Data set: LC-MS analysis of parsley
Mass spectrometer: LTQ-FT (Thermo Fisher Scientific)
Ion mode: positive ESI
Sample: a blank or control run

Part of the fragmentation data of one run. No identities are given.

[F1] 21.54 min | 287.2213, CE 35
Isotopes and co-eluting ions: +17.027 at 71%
mz[174.991]=98
mz[199.202]=143
mz[211.252]=101
mz[215.090]=134
mz[222.899]=293
mz[224.886]=388
mz[228.971]=119
mz[241.231]=339
mz[243.087]=100
mz[246.056]=487
mz[255.081]=117
mz[259.221]=292
mz[263.827]=88
mz[269.251]=999
mz[270.248]=183
mz[271.034]=492
mz[272.072]=115
mz[273.062]=153

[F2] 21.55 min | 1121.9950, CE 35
mz[531.955]=20
mz[546.114]=24
mz[552.190]=24
mz[554.128]=74
mz[646.096]=40
mz[666.151]=36
mz[678.352]=50
mz[745.894]=61
mz[766.682]=55
mz[778.076]=194
mz[790.086]=52
mz[878.230]=299
mz[878.916]=66
mz[890.228]=640
mz[970.235]=97
mz[990.162]=999
mz[991.218]=186
mz[1008.174]=26

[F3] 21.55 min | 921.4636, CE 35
mz[678.188]=390
mz[679.225]=40
mz[690.131]=195
mz[790.180]=999
mz[809.003]=124
mz[873.922]=65
mz[885.929]=59
mz[903.736]=388

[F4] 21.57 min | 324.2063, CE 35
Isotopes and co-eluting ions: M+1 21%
mz[212.123]=35
mz[268.155]=999

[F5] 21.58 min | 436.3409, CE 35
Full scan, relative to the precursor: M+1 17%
mz[148.991]=32
mz[390.468]=108
mz[391.112]=999
mz[394.970]=28
mz[417.347]=28
mz[418.103]=53
mz[419.018]=22

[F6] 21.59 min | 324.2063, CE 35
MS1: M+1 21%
mz[212.166]=37
mz[268.170]=590
mz[269.185]=999
mz[306.986]=24

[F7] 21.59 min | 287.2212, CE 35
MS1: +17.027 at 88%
mz[123.159]=88
mz[123.906]=67
mz[125.040]=151
mz[137.078]=69
mz[149.194]=91
mz[162.961]=88
mz[175.034]=114
mz[183.001]=78
mz[187.105]=91
mz[224.930]=220
mz[227.148]=165
mz[229.136]=89
mz[241.294]=62
mz[245.191]=73
mz[245.968]=164
mz[269.046]=999
mz[270.060]=242
mz[271.070]=188

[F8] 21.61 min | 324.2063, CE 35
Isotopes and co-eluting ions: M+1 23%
mz[212.158]=36
mz[268.130]=999

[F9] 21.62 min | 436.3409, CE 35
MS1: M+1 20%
mz[279.041]=21
mz[390.408]=137
mz[391.058]=999
mz[394.907]=47
mz[416.251]=25
mz[417.891]=62
mz[420.960]=22

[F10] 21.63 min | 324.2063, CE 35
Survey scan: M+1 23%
mz[212.139]=25
mz[213.132]=24
mz[268.153]=438
mz[269.183]=999
mz[307.000]=24

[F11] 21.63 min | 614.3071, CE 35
mz[273.260]=48
mz[364.917]=134
mz[404.344]=274
mz[471.353]=55
mz[527.940]=183
mz[568.174]=287
mz[568.893]=179
mz[569.607]=71
mz[577.924]=137
mz[595.922]=999
mz[596.828]=273

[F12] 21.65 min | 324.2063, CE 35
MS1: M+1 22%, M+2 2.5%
mz[212.090]=32
mz[268.166]=999

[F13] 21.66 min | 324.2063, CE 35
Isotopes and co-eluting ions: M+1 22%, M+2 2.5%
mz[212.116]=27
mz[213.128]=24
mz[268.186]=593
mz[269.198]=999

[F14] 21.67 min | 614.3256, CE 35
mz[523.265]=43
mz[526.666]=43
mz[568.162]=410
mz[569.418]=110
mz[570.260]=157
mz[577.815]=150
mz[584.838]=187
mz[595.843]=999

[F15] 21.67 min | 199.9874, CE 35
mz[84.018]=21
mz[97.958]=21
mz[110.876]=36
mz[158.887]=999
mz[182.079]=59

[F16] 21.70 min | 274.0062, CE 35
mz[113.082]=27
mz[117.017]=44
mz[135.126]=58
mz[172.209]=28
mz[173.994]=23
mz[177.016]=79
mz[184.224]=61
mz[191.170]=71
mz[199.098]=96
mz[201.213]=82
mz[205.165]=73
mz[217.045]=160
mz[229.060]=52
mz[231.016]=37
mz[232.913]=999
mz[250.776]=138
mz[255.301]=383
mz[256.079]=781

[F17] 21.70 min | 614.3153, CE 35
mz[485.230]=156
mz[509.471]=134
mz[539.582]=999
mz[553.008]=533
mz[559.669]=460
mz[567.714]=300
mz[571.835]=78
mz[572.885]=162
mz[585.776]=307
mz[586.891]=273
mz[591.814]=563
mz[595.000]=195
mz[595.814]=241

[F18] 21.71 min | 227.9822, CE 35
mz[181.867]=26
mz[186.903]=999
mz[204.791]=21
mz[209.198]=34
mz[210.054]=90

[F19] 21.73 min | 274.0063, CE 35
mz[106.076]=57
mz[131.096]=52
mz[147.062]=168
mz[156.910]=123
mz[184.233]=60
mz[186.198]=146
mz[192.245]=65
mz[210.037]=46
mz[215.836]=101
mz[217.164]=91
mz[228.028]=74
mz[229.988]=264
mz[231.141]=59
mz[233.063]=999
mz[245.960]=76
mz[250.903]=97
mz[255.167]=672
mz[256.011]=936

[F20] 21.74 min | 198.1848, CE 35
mz[68.983]=544
mz[72.017]=231
mz[79.029]=228
mz[80.958]=525
mz[83.042]=913
mz[93.040]=492
mz[95.066]=477
mz[96.969]=999
mz[100.011]=450
mz[107.082]=502
mz[111.068]=342
mz[114.078]=291
mz[121.093]=505
mz[125.048]=182
mz[128.165]=249
mz[157.032]=210
mz[163.162]=176
mz[180.084]=238

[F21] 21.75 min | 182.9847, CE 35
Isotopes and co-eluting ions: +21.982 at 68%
mz[141.876]=999
mz[164.968]=26

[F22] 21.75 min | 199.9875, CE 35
mz[108.071]=30
mz[111.077]=28
mz[158.904]=999
mz[181.095]=20
mz[182.029]=40

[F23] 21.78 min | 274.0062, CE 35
mz[145.139]=72
mz[159.989]=57
mz[161.932]=57
mz[163.151]=176
mz[173.068]=303
mz[174.165]=267
mz[189.168]=77
mz[217.185]=147
mz[224.147]=94
mz[227.118]=86
mz[227.884]=48
mz[229.276]=212
mz[230.007]=91
mz[232.982]=999
mz[245.151]=104
mz[250.882]=159
mz[257.188]=53
mz[258.236]=162

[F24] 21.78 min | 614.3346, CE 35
mz[364.078]=483
mz[417.300]=508
mz[421.271]=421
mz[513.064]=251
mz[514.206]=137
mz[549.837]=442
mz[551.564]=999
mz[558.610]=140
mz[567.794]=508
mz[569.136]=897
mz[570.822]=151
mz[573.124]=388
mz[575.826]=204
mz[578.011]=296
mz[596.596]=536
mz[598.704]=575

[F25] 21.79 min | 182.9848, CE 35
mz[141.904]=999
mz[164.962]=30

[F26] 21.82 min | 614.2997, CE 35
mz[244.907]=270
mz[529.024]=401
mz[552.206]=357
mz[567.939]=335
mz[569.649]=999
mz[575.880]=534
mz[577.998]=652
mz[578.993]=445
mz[595.431]=386

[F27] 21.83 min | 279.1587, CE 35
mz[149.067]=408
mz[166.914]=256
mz[204.860]=999
mz[221.193]=48
mz[237.924]=492
mz[239.000]=21
mz[251.227]=43
mz[255.749]=70
mz[259.028]=27
mz[260.945]=207
mz[264.054]=23

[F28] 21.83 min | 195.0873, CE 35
mz[88.991]=41
mz[133.139]=45
mz[135.094]=20
mz[137.972]=999
mz[151.177]=43
mz[163.049]=34
mz[176.898]=669
mz[178.885]=24

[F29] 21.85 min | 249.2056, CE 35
mz[101.005]=64
mz[114.965]=307
mz[117.008]=87
mz[123.113]=28
mz[156.069]=20
mz[159.090]=32
mz[173.033]=999
mz[175.026]=75
mz[192.900]=70
mz[203.000]=69
mz[205.068]=33
mz[206.073]=57
mz[207.803]=119
mz[208.929]=29
mz[221.133]=23
mz[230.954]=226

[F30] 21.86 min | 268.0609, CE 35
mz[119.997]=20
mz[154.069]=23
mz[164.965]=29
mz[212.113]=999
mz[223.903]=32
mz[226.864]=116
mz[240.263]=26
mz[249.948]=225
mz[252.259]=99
mz[253.145]=23
